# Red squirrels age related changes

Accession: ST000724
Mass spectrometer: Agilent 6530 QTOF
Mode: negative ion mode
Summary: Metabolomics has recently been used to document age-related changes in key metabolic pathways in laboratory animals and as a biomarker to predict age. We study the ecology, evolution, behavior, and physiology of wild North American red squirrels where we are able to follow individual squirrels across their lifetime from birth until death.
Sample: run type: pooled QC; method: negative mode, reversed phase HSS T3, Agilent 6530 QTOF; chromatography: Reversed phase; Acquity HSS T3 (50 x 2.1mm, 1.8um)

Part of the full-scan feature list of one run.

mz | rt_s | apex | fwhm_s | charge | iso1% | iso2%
233.861 | 1192 | 1.7e3 | 26 | - | - | -
604.327 | 1193 | 3.1e3 | 5 | 1 | 38 | 12
145.928 | 1193 | 1.3e3 | 17 | - | - | -
371.207 | 1193 | 2.6e3 | 6 | - | - | -
281.175 | 1194 | 1.5e3 | 7 | - | - | -
639.374 | 1195 | 1.8e3 | 6 | 1 | 40 | -
527.288 | 1195 | 1.8e3 | 4 | 1 | 36 | -
102.956 | 1196 | 2.4e3 | 56 | - | - | -
257.819 | 1196 | 1.8e3 | 6 | - | - | -
495.259 | 1196 | 1.4e3 | 6 | - | - | -
267.196 | 1197 | 1.6e3 | 5 | - | - | -
621.365 | 1198 | 5.9e3 | 5 | 1 | 31 | 9
483.242 | 1198 | 3.0e3 | 7 | - | - | -
277.180 | 1198 | 8.1e3 | 5 | 1 | 25 | -
229.179 | 1198 | 1.4e3 | 5 | - | - | -
183.139 | 1198 | 1.3e3 | 5 | - | - | -
359.207 | 1199 | 2.4e3 | 6 | 1 | 23 | -
483.238 | 1200 | 3.1e3 | 7 | 1 | 31 | -
604.203 | 1201 | 3.3e3 | 6 | 1 | 47 | -
405.168 | 1201 | 2.3e3 | 5 | - | - | -
383.185 | 1201 | 1.6e3 | 6 | 1 | 26 | -
827.553 | 1201 | 7.2e3 | 3 | 1 | 46 | 15
415.195 | 1201 | 6.3e3 | 5 | 1 | 21 | -
828.554 | 1201 | 3.2e3 | 5 | 1 | 35 | 14
651.484 | 1201 | 2.3e3 | 4 | 1 | 39 | -
624.262 | 1201 | 1.5e3 | 5 | 1 | 57 | -
640.181 | 1201 | 1.5e3 | 5 | 1 | 45 | 109
300.066 | 1201 | 1.4e3 | 6 | - | - | -
542.334 | 1202 | 2.2e3 | 6 | 1 | 27 | -
606.200 | 1202 | 2.4e3 | 5 | 1 | 31 | 25
611.292 | 1202 | 1.9e3 | 4 | 1 | 43 | -
241.180 | 1202 | 1.4e3 | 10 | - | - | -
290.039 | 1202 | 1.3e3 | 5 | - | - | -
413.219 | 1203 | 3.4e3 | 6 | 1 | 25 | -
134.893 | 1203 | 3.0e3 | 112 | - | - | -
110.976 | 1203 | 1.6e3 | 135 | - | - | -
134.864 | 1204 | 1.4e3 | 5 | - | - | -
178.976 | 1206 | 1.5e3 | 37 | - | - | -
219.848 | 1206 | 1.3e3 | 18 | - | - | -
305.137 | 1206 | 1.4e3 | 6 | - | - | -
237.149 | 1207 | 3.9e3 | 4 | - | - | -
289.122 | 1207 | 1.4e3 | 60 | - | - | -
430.318 | 1209 | 2.8e3 | 5 | 1 | 33 | -
288.620 | 1210 | 3.5e3 | 132 | - | - | -
271.836 | 1210 | 1.3e3 | 17 | - | - | -
173.926 | 1211 | 2.2e3 | 21 | - | - | -
215.869 | 1211 | 1.8e3 | 19 | - | - | -
279.867 | 1211 | 1.3e3 | 12 | - | - | -
257.177 | 1211 | 1.7e3 | 5 | - | - | -
269.840 | 1212 | 1.4e3 | 17 | - | - | -
566.277 | 1212 | 4.3e3 | 11 | 1 | 35 | 13
556.250 | 1213 | 1.4e3 | 12 | - | - | -
277.145 | 1213 | 6.2e3 | 4 | 1 | 16 | -
119.908 | 1213 | 1.9e3 | 53 | - | - | -
145.928 | 1213 | 1.3e3 | 57 | - | - | -
391.287 | 1214 | 3.9e3 | 3 | 1 | 32 | -
309.207 | 1214 | 3.6e3 | 5 | - | - | -
163.897 | 1214 | 2.5e3 | 52 | - | - | -
255.822 | 1214 | 1.7e3 | 17 | - | - | -
391.284 | 1214 | 3.6e3 | 5 | 1 | 34 | -
146.934 | 1214 | 1.3e3 | 19 | - | - | -
379.211 | 1214 | 1.3e3 | 5 | - | - | -
239.165 | 1214 | 1.2e3 | 5 | - | - | -
233.862 | 1215 | 1.4e3 | 17 | - | - | -
269.176 | 1215 | 1.3e3 | 7 | - | - | -
136.894 | 1215 | 1.3e3 | 13 | - | - | -
248.961 | 1217 | 1.7e3 | 46 | - | - | -
471.259 | 1217 | 3.2e3 | 5 | 1 | 31 | -
243.196 | 1218 | 2.7e3 | 4 | - | - | -
267.198 | 1219 | 1.5e3 | 10 | - | - | -
267.195 | 1219 | 2.0e3 | 6 | - | - | -
379.247 | 1219 | 1.4e3 | 2 | 1 | 37 | -
215.165 | 1220 | 2.5e3 | 5 | 1 | 21 | -
413.219 | 1220 | 5.5e3 | 7 | 1 | 23 | -
401.233 | 1220 | 1.4e3 | 5 | - | - | -
637.358 | 1220 | 1.3e3 | 6 | - | - | -
497.277 | 1221 | 4.6e3 | 7 | - | - | -
679.370 | 1221 | 1.3e3 | 9 | - | - | -
283.191 | 1222 | 2.2e3 | 5 | - | - | -
490.274 | 1222 | 1.2e3 | 6 | - | - | -
349.215 | 1223 | 4.2e3 | 5 | 1 | 30 | 47
397.222 | 1223 | 3.7e3 | 5 | - | - | -
447.261 | 1223 | 2.8e3 | 5 | 1 | 35 | -
381.226 | 1223 | 2.7e3 | 5 | 1 | 28 | -
678.371 | 1224 | 1.8e3 | 7 | - | - | -
421.201 | 1225 | 3.5e3 | 4 | 1 | 20 | 36
449.215 | 1225 | 1.9e3 | 6 | 1 | 26 | -
485.149 | 1225 | 1.7e3 | 5 | 1 | 35 | -
521.198 | 1225 | 1.7e3 | 5 | - | - | -
453.211 | 1225 | 7.2e3 | 5 | 1 | 27 | -
771.451 | 1225 | 2.7e3 | 3 | 1 | 43 | -
443.183 | 1225 | 2.6e3 | 6 | 1 | 24 | 41
481.280 | 1225 | 2.2e3 | 7 | 1 | 34 | -
609.363 | 1225 | 1.4e3 | 11 | - | - | -
271.191 | 1226 | 4.9e3 | 5 | 1 | 19 | -
257.131 | 1227 | 2.1e3 | 6 | - | - | -
136.892 | 1228 | 1.3e3 | 18 | - | - | -
239.164 | 1229 | 3.8e3 | 4 | 1 | 16 | -
475.307 | 1230 | 5.0e3 | 5 | 1 | 36 | -
215.870 | 1230 | 1.3e3 | 10 | - | - | -
